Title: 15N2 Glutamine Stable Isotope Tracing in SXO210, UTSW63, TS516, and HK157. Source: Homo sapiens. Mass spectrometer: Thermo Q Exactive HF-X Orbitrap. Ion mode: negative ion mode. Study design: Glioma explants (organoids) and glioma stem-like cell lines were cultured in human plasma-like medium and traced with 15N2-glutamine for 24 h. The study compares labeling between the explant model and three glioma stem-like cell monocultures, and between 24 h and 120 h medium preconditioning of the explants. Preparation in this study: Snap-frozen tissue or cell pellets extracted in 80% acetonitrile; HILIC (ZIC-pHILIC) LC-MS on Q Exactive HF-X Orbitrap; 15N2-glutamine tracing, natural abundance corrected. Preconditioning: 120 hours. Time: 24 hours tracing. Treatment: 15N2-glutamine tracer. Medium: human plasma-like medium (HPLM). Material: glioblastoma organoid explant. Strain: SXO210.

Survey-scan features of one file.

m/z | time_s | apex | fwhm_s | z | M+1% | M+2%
203.082 | 375 | 7.3e5 | 12 | 1 | 12 | -
119.010 | 375 | 1.3e5 | 20 | - | - | -
220.887 | 375 | 1.3e5 | 53 | - | - | -
119.947 | 375 | 1.1e5 | 28 | - | - | -
134.866 | 375 | 7.6e4 | 9 | - | - | -
181.009 | 376 | 2.5e5 | 91 | - | - | -
141.047 | 376 | 1.6e5 | 17 | - | - | -
286.916 | 376 | 9.9e4 | 29 | - | - | -
148.044 | 378 | 2.0e5 | 12 | - | - | -
344.958 | 378 | 2.0e5 | 72 | - | - | -
174.002 | 378 | 1.4e5 | 9 | - | - | -
302.890 | 378 | 1.3e5 | 36 | - | - | -
204.970 | 378 | 1.2e5 | 42 | - | - | -
384.950 | 378 | 8.6e4 | 39 | - | - | -
400.924 | 378 | 8.1e4 | 65 | - | - | -
123.020 | 378 | 6.8e4 | 26 | - | - | -
236.971 | 378 | 5.6e4 | 34 | - | - | -
112.015 | 378 | 5.2e4 | 9 | - | - | -
157.027 | 378 | 4.8e4 | 44 | - | - | -
246.981 | 379 | 2.6e5 | 87 | - | - | -
140.986 | 379 | 1.9e5 | 23 | - | - | -
302.947 | 379 | 1.7e5 | 37 | - | - | -
270.975 | 379 | 1.3e5 | 7 | - | - | -
71.014 | 379 | 1.1e5 | 15 | - | - | -
384.893 | 379 | 9.9e4 | 21 | - | - | -
201.038 | 379 | 9.6e4 | 7 | - | - | -
210.959 | 379 | 8.8e4 | 7 | - | - | -
230.047 | 379 | 8.4e4 | 9 | - | - | -
300.490 | 379 | 7.5e4 | 10 | - | - | -
179.056 | 379 | 5.9e4 | 7 | - | - | -
166.994 | 379 | 5.7e4 | 37 | - | - | -
322.972 | 379 | 5.2e4 | 26 | - | - | -
115.021 | 380 | 7.2e5 | 9 | - | - | -
171.027 | 380 | 5.9e5 | 9 | - | - | -
225.219 | 380 | 2.4e5 | 12 | - | - | -
247.013 | 380 | 2.2e5 | 8 | - | - | -
288.986 | 380 | 1.7e5 | 6 | - | - | -
221.012 | 380 | 1.4e5 | 6 | - | - | -
119.037 | 380 | 1.3e5 | 15 | - | - | -
236.918 | 380 | 1.3e5 | 81 | - | - | -
